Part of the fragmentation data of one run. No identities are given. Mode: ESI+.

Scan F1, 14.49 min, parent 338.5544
109.0767:9 111.9947:9 125.1301:8 149.1047:12 163.0912:19 177.1502:10 190.9290:8 239.0237:9 247.1048:9 252.2327:11 254.2859:7 294.2717:8 296.2917:8 303.3477:100 304.3284:13 319.2056:10 321.3205:96 322.2837:7

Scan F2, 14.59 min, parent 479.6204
184.9179:7 195.0999:5 197.0826:100 198.0228:13 239.1507:5 264.1083:6 275.1491:6 283.0267:5 365.1700:6 367.0951:7 430.2691:7 433.0845:5 433.3103:8 435.3029:7 457.3892:5 460.3119:7 461.2831:22 463.1579:9

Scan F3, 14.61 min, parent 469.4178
244.0237:51 283.1698:100 334.1599:30 337.0931:30 338.1010:34 339.0917:45 340.2001:47 349.3232:30 386.1576:63 392.2426:34 397.3344:60 413.2472:60 414.2096:33 433.8279:30 434.2855:53 451.2194:84 452.2588:45 467.2264:64

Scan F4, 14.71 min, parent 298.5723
107.0789:7 153.1155:18 154.0831:6 172.1467:14 180.1067:70 187.1564:24 197.8028:12 199.0527:20 199.8347:6 252.8970:12 253.1498:28 261.2094:18 263.0868:9 265.1782:10 279.1143:6 280.0601:100 280.8599:24 281.1843:15

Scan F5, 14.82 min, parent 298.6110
109.1154:13 113.0003:13 115.9594:15 120.0824:5 149.1153:11 166.0538:9 180.0653:84 205.0529:8 209.9283:7 219.2718:8 243.2409:7 269.2093:20 269.9280:7 270.2463:5 278.0221:12 279.9347:100 280.9594:17 295.8656:20

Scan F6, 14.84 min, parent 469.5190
214.0843:37 270.2385:39 283.0221:32 283.2301:35 300.7898:57 324.1370:25 339.1423:32 341.2061:31 351.3671:36 399.4601:29 414.2725:28 423.1664:47 434.7093:27 445.0554:37 446.4425:31 451.0160:24 451.3529:100 467.3173:25

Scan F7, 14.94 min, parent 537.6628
197.0792:16 213.0717:8 255.1172:100 256.1307:11 491.2522:5 497.1756:7

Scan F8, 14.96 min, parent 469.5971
283.1519:74 300.2291:21 300.7348:27 329.1638:25 330.0835:21 335.1741:22 337.1852:30 339.1012:41 340.1744:19 341.0657:20 368.2268:24 399.2138:18 411.2862:19 427.2930:23 434.2881:23 451.3235:100 452.3462:29 467.1862:27

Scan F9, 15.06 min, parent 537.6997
197.0886:10 213.0470:10 255.1153:100 256.0821:16 349.1669:5 375.2460:5 419.2133:5 463.2092:5 477.4791:5 479.3356:6 491.1835:5 491.4480:11 492.0223:5 492.4879:6 497.2459:22 518.5481:6 519.4156:6 521.3770:5

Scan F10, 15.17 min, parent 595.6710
255.0918:32 256.1269:5 271.0872:20 313.1797:100 314.1274:13

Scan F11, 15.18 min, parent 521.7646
181.0464:8 239.0795:58 240.0755:16 295.2228:5 403.3854:4 437.1530:4 461.3326:100 462.3788:41 463.2915:12 464.3294:5 481.1419:5 502.1651:5 503.2500:9

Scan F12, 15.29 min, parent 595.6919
255.1079:30 271.1069:21 313.1508:100 314.1523:11

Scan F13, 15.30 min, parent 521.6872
239.1068:39 240.0494:6 270.3196:6 277.1806:5 298.3170:16 374.9718:5 379.3297:5 405.2451:14 419.2742:7 449.3272:5 461.3542:100 462.4038:39 463.3186:20 477.3545:5 481.2277:5 503.2461:18 504.2899:8 512.1722:4

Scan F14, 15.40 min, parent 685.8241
298.2726:76 351.2109:100 360.8964:20 391.3032:64 409.3036:40 471.0529:20 489.4279:55 497.3970:43 515.2596:54 529.1779:22 540.0531:59 551.2716:20 617.4282:24 623.2913:25 649.4910:22 660.3352:68 683.2316:44 683.4442:30

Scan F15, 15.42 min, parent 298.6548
112.9953:9 121.0217:15 140.0844:5 164.8750:8 179.8641:13 181.0196:8 186.8800:15 187.2125:17 198.9417:11 212.1776:4 225.0530:10 239.2092:6 252.8346:44 266.0840:11 270.2488:18 280.0392:100 282.9283:7 295.2718:4

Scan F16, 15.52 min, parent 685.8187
315.0537:37 337.0844:74 407.2721:40 455.3136:45 465.2408:44 480.8670:66 515.3033:57 545.3037:42 585.3037:39 599.2386:53 603.3346:79 605.0842:51 617.4631:36 640.4281:85 648.4283:65 677.4279:63 681.4596:51 683.3487:100

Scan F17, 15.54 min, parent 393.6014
173.1192:6 185.1711:5 199.0447:4 211.1207:5 225.1459:5 251.1368:9 265.1326:4 267.1439:26 268.1534:100 269.1426:30 270.1392:7 291.2063:5 309.1466:7 335.2113:11 336.2301:4 375.2400:6

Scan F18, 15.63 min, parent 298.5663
135.1779:21 171.9718:31 179.9814:73 186.9730:89 212.0536:21 227.0215:20 241.1777:19 250.8773:63 252.7500:16 253.1671:36 256.1752:50 256.9588:16 262.9906:17 268.2757:24 278.1160:32 279.2907:47 279.8430:57 280.0397:100

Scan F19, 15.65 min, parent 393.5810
173.0802:4 199.0760:6 211.1330:4 251.1174:8 267.1579:16 268.1510:100 269.1373:39 309.1493:7 333.1594:5 335.2440:12 336.2689:4

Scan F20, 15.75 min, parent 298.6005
119.9259:12 168.2090:10 180.0405:93 181.1119:5 183.1788:38 186.9274:26 199.0532:25 251.2405:16 251.9904:23 254.1112:100 270.2092:35 279.1773:27 279.9888:87 281.0848:17

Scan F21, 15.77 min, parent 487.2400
219.0967:12 291.0464:10 305.1496:66 306.1103:16 315.0619:26 334.9635:10 426.3679:9 429.2438:16 441.3008:22 443.2741:13 443.8345:9 445.2433:100 446.2657:29 447.2577:15 467.2443:13 469.2619:13 471.3107:13 485.4378:25

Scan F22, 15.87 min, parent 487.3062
191.0786:15 230.1920:15 264.1438:19 305.1179:77 315.1316:41 321.1763:15 353.1428:19 429.2950:63 441.2050:50 442.3094:21 445.2865:100 446.2192:27 447.2093:26 468.1529:21 469.2279:15 470.1989:14 471.3719:17 485.3399:35

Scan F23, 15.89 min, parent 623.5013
349.1637:16 367.3023:26 375.0500:10 381.3545:11 395.3001:15 419.2128:19 469.1645:29 491.3777:11 500.2844:10 519.4406:15 553.2487:14 576.2432:13 577.2422:38 587.3090:21 604.5294:15 605.4252:10 619.3697:79 621.4079:100

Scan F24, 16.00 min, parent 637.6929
295.1841:12 297.1776:9 355.2224:55 356.1677:7 519.4420:19 520.4008:9 553.2438:16 577.4114:100 578.4541:36 579.4170:11 619.5787:4

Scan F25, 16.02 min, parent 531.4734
163.0779:8 237.0703:9 271.0357:7 304.3038:8 305.1742:9 349.1425:45 411.3053:11 435.2761:10 455.3880:10 485.2438:12 487.2065:26 489.1595:10 493.3612:100 494.3089:45 512.3031:8 513.3529:10 515.3403:20 529.4521:23

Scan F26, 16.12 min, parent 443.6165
261.0556:86 306.8595:25 309.3029:24 311.3298:40 315.1624:46 343.1801:34 371.2014:31 382.1178:22 385.1767:25 386.2827:23 397.1919:42 399.1210:56 401.2385:29 403.1416:23 416.2496:26 424.4805:30 427.2587:100 435.3281:40

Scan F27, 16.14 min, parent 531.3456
273.0849:7 347.0833:10 349.1584:34 411.3080:8 429.2774:8 433.4107:7 435.3488:23 471.3807:6 473.2730:8 485.3381:10 487.3189:10 489.4672:7 493.4026:100 494.4037:23 495.3080:7 512.2807:8 515.2205:13 529.3118:22

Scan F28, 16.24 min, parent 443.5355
245.9299:16 261.0925:100 283.1770:16 287.1646:17 295.1324:21 301.1086:14 306.8286:27 311.3464:22 328.0900:14 337.2406:15 385.2676:62 387.2364:16 397.0925:20 398.2058:40 399.2421:47 407.3235:15 425.2921:49 427.2761:44

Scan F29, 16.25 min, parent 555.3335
273.1360:6 327.1743:6 371.1687:6 461.3701:18 462.4474:4 519.3762:100 520.4154:28 539.1758:6 539.4019:5

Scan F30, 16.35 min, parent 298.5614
155.0507:16 179.9907:34 185.8030:27 187.0216:55 200.0514:9 219.0526:10 241.0843:36 253.1527:83 254.2404:16 261.2721:40 269.2402:22 280.0107:100 281.1755:30 282.2387:42

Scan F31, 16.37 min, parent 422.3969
134.1127:51 148.1425:12 194.0717:6 195.0948:7 238.2193:6 260.2078:19 274.1759:9 288.2704:5 296.2574:15 308.3233:6 321.1456:9 322.1711:8 336.2645:100 337.2958:30 338.2212:5 350.2541:13 351.2381:9 377.2972:22

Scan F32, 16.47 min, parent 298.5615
112.0844:16 165.8662:30 180.0238:60 181.0034:72 186.9275:11 193.1466:21 209.0204:13 212.8659:14 214.1779:53 242.1468:39 253.2093:50 257.1158:26 263.9898:8 279.9266:30 280.1178:100 283.2413:15 284.3023:14

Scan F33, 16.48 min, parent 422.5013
134.1000:70 135.1556:8 148.0801:14 195.0689:8 224.0933:4 274.2054:5 296.2095:15 297.2238:4 321.1166:5 322.2172:11 334.2269:7 336.2502:100 337.2470:48 338.2983:10 350.3273:8 351.3162:4 376.9925:4 377.2095:7

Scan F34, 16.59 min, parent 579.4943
295.1122:45 297.1752:57 319.1334:74 331.0219:53 362.1443:78 375.1216:50 406.2094:50 451.1762:43 463.3210:56 479.3656:47 514.9963:42 519.5446:45 521.3099:85 535.3883:76 536.2769:69 536.5154:49 563.4376:49 577.3469:100

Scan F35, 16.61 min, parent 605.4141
266.2340:12 433.3072:11 437.2334:20 438.2046:12 439.2370:26 463.3548:12 489.4220:20 495.2082:100 529.5738:10 547.3689:17 551.2898:26 557.3955:17 558.3549:12 559.2747:11 561.2876:31 600.1768:11 603.3130:63 603.5337:31

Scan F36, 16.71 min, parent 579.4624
239.1781:10 265.2634:14 297.0940:15 307.1193:12 405.1647:15 433.2633:13 448.3340:13 458.1954:12 469.0655:12 518.4525:11 521.4222:21 523.1561:15 524.1292:10 534.1013:12 535.3213:18 561.2913:19 575.2165:18 577.3676:100

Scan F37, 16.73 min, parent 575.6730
280.1180:19 283.2493:47 347.1972:15 393.1422:26 394.1613:17 403.2100:16 405.2069:35 447.2636:24 455.3627:26 530.3982:17 538.5081:31 539.4906:29 546.3812:23 556.5002:70 557.4347:100 558.3307:24 559.2730:19 573.3562:28

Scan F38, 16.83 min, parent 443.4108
137.0836:36 188.2093:38 260.8647:29 261.1067:100 273.0844:33 319.0530:29 338.0773:55 360.1991:32 365.1578:25 383.2688:40 385.3390:34 386.2039:52 397.2122:32 399.1572:62 424.2786:37 425.2150:37 426.1836:28 427.2422:81

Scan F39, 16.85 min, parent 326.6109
186.2158:100 187.2280:15

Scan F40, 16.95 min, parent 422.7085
134.1446:6 148.0846:13 322.2780:8 336.2576:100 337.2422:28 350.2872:11 351.2564:6

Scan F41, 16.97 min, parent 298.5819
100.0495:24 107.0530:22 153.0809:7 167.9283:20 180.0102:80 181.0849:34 197.1150:7 228.9906:21 237.1469:32 252.1157:24 253.1156:32 254.0531:10 254.2457:11 268.9114:61 270.2772:52 280.0020:100 280.3433:34 281.2383:13

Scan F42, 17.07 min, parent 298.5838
118.0841:16 128.0835:9 147.0524:16 180.0942:12 190.1467:53 196.1156:43 252.8104:59 253.1656:7 270.2369:80 271.8346:23 279.0591:63 280.0658:100 282.1505:10 287.8641:7

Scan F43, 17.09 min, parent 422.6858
134.1079:9 148.0941:13 195.0710:6 296.1951:6 321.2518:5 322.2405:10 336.2480:100 337.2508:31 350.2708:12 351.3292:7 364.3494:4 377.1859:11

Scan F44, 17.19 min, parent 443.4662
245.2145:21 261.0897:100 287.1577:27 308.8088:34 315.1261:19 326.1409:16 350.1376:20 371.1809:16 382.3427:23 385.2897:32 397.0768:17 399.1245:33 399.2899:27 400.3322:16 405.0863:19 425.2311:56 426.2860:24 427.3185:21

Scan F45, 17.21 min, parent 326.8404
186.2368:100 187.2043:14 224.0219:6 267.0298:7

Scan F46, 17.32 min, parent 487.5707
179.0804:11 264.2363:14 292.9958:12 305.1356:100 306.1609:20 309.0974:12 315.0293:14 337.1488:13 429.3575:28 440.7629:11 441.2442:35 442.2005:17 444.3132:12 445.2544:85 446.2426:33 447.4939:12 469.3282:15 471.2797:38

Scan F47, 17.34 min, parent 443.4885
261.0931:100 262.1327:26 266.0743:26 311.3490:40 315.2059:44 367.3686:24 373.0733:29 384.2656:54 385.2617:51 397.2268:28 399.1351:41 400.3101:27 403.1575:26 421.8750:27 425.2338:54 426.2628:32 427.2782:31 441.4611:26

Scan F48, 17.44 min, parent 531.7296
192.1781:12 246.1156:12 349.1502:100 350.1539:13 362.8154:13 403.2444:16 411.3301:26 471.3568:13 473.3031:37 474.2926:15 479.4283:12 485.2834:39 487.0539:12 487.3025:25 489.1966:38 503.5533:14 514.4071:24 515.2685:46

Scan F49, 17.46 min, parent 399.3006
142.9565:35 147.0612:28 199.0240:69 217.1241:100 235.0220:26 240.1829:33 271.1232:37 296.2169:49 299.0920:61 311.2574:54 313.3298:31 335.1229:26 341.3585:35 350.3576:29 353.2114:25 380.2776:38 381.2874:63 382.3827:38

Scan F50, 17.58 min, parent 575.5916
195.1589:45 227.1405:40 265.1762:31 319.1533:28 347.2405:31 393.2753:92 405.1914:92 407.2613:30 408.4073:29 456.2829:37 457.2473:34 483.9808:40 489.2709:32 495.2588:36 529.3009:44 531.1817:37 559.2206:58 573.3652:100

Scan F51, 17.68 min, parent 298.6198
179.9865:78 182.0363:27 214.9273:13 216.9905:50 219.2403:18 238.0222:20 247.2096:17 253.3029:28 259.0527:25 263.0219:27 267.8032:21 268.2699:19 270.1772:13 274.1471:11 279.8752:36 280.1016:100 281.0447:37 287.8664:29

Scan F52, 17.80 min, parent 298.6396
108.9281:11 139.9530:10 171.1688:10 180.0707:32 186.9637:14 199.0051:36 215.8970:9 222.9190:12 252.9906:10 257.9283:12 279.0512:12 279.7504:35 280.0610:100 283.0194:11 284.8352:8 292.8028:9 293.1468:12 294.9933:7

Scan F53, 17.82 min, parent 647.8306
235.0303:7 273.0574:5 291.1270:9 311.1007:5 329.1998:12 347.1407:17 348.2309:5 367.1615:5 385.1996:34 386.2502:8 423.2104:6 441.2727:100 442.2967:35 443.3026:4 535.2985:6 536.2645:7 591.3557:62 592.3212:23

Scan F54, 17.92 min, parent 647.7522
235.0562:14 236.0287:4 291.0856:14 329.1506:17 330.1508:6 347.1387:12 348.1691:5 385.2145:36 386.2401:12 441.2610:100 442.2815:31 535.3045:9 536.2544:5 591.3360:65 592.3359:16 593.4268:5

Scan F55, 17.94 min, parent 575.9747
403.1157:50 405.1818:52 483.4572:69 527.7737:79 528.5598:50 533.8599:52 541.9392:73 552.5109:48 553.0304:70 554.0720:88 554.9673:70 555.5790:59 557.3522:47 558.2780:72 565.2177:50 567.1113:100 568.6476:79 573.0680:55

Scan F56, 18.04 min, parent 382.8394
283.1321:19 283.9396:100 284.1629:16 300.6968:9 301.8779:43 302.9726:27 303.8295:11 304.3117:14 304.7669:13 305.0464:13 305.7176:9 306.9779:8 307.1889:9 321.1350:10 323.7973:8 326.7048:16 327.1954:40 327.8640:8

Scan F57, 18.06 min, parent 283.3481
180.0064:15 181.1188:9 184.0152:100 201.9646:59 202.9993:98 204.1378:9 211.9912:16 213.1039:11 220.0783:16 220.8572:27 221.2122:20 222.0637:10 241.8150:23 247.2428:36 260.0366:14 263.2601:9 265.3151:28 271.8714:9

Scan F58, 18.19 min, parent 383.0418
283.0405:66 283.9050:100 284.0884:38 301.0919:15 301.7681:40 302.3468:19 302.8200:30 303.1675:19 303.6936:23 304.0682:16 304.6989:17 305.8041:13 307.2149:24 326.3676:15 327.2116:19 336.2053:16 341.1509:20 381.0078:21

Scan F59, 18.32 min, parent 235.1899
120.0807:11 151.0114:17 159.0575:42 165.0470:19 172.9980:18 175.0318:11 189.0742:78 190.0135:12 191.1133:48 192.0340:55 196.0216:12 197.0802:12 203.0899:12 209.9288:15 212.0129:12 216.0216:11 217.0572:100 218.9991:44

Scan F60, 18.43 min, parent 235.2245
144.9471:19 149.0425:26 159.1077:46 163.0456:31 173.0498:21 175.0811:34 176.0736:38 189.0882:100 191.1455:88 192.0581:43 192.9996:42 206.9334:27 209.8226:20 213.8946:26 216.9731:100 217.1337:27 217.8727:24 219.0489:59

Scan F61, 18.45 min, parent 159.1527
113.0606:10 115.0209:42 141.9180:44 148.9577:13 149.9435:100

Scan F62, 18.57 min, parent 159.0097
113.0302:9 114.9980:17 115.9952:6 128.9232:6 139.9174:6 141.9978:20 149.9522:100 155.9524:9 156.8490:7

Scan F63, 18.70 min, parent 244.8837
170.9669:6 172.9881:100 183.8459:4 184.0804:9 185.0475:5 186.2347:5 201.9052:13 202.8644:6 215.0163:5 217.0097:9 219.2500:5 219.9439:14 221.1775:6 221.8912:11 226.9298:5 228.9964:8

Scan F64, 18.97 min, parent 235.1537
131.1152:21 145.0405:15 158.0373:19 159.1200:44 163.0594:25 173.0586:26 176.1182:20 185.1365:17 189.0665:76 189.9356:35 191.0800:70 192.0586:51 193.0312:61 203.9145:16 206.9507:35 217.0499:100 218.9913:39 220.0545:25

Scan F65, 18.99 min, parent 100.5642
100.6012:100

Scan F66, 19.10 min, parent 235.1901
131.1415:10 158.0376:8 159.0822:19 161.1866:8 163.1062:16 165.0730:8 173.0932:29 175.0688:13 176.0567:7 189.0578:69 189.9960:7 191.0632:64 192.0045:17 193.0339:27 205.0063:16 217.0355:100 219.0023:9 220.0228:9

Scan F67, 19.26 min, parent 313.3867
103.0796:40 109.1321:100 110.9395:30 123.1169:56 137.0899:50 164.0659:31 196.9924:25 219.2101:35 237.1929:30 254.0522:24 257.1420:69 261.0535:31 283.0889:28 288.7881:31 294.1866:50 295.0391:45 303.1780:45 308.7705:24

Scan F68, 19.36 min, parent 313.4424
109.1364:86 136.1347:27 169.0886:30 231.0845:26 239.0847:31 254.1725:28 257.1869:100 270.0051:44 270.9044:19 283.9505:24 285.1461:20 290.8354:35 293.8052:22 294.0992:24 296.9980:21 304.2502:23 309.7297:45 311.8695:27

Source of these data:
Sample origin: Fungi
Acquired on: amaZon X
Preparation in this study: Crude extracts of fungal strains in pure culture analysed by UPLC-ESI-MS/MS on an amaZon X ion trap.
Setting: root endosphere isolate
Method: UPLC-ESI-MS/MS, amaZon X
Material: crude extract of pure fungal culture
Data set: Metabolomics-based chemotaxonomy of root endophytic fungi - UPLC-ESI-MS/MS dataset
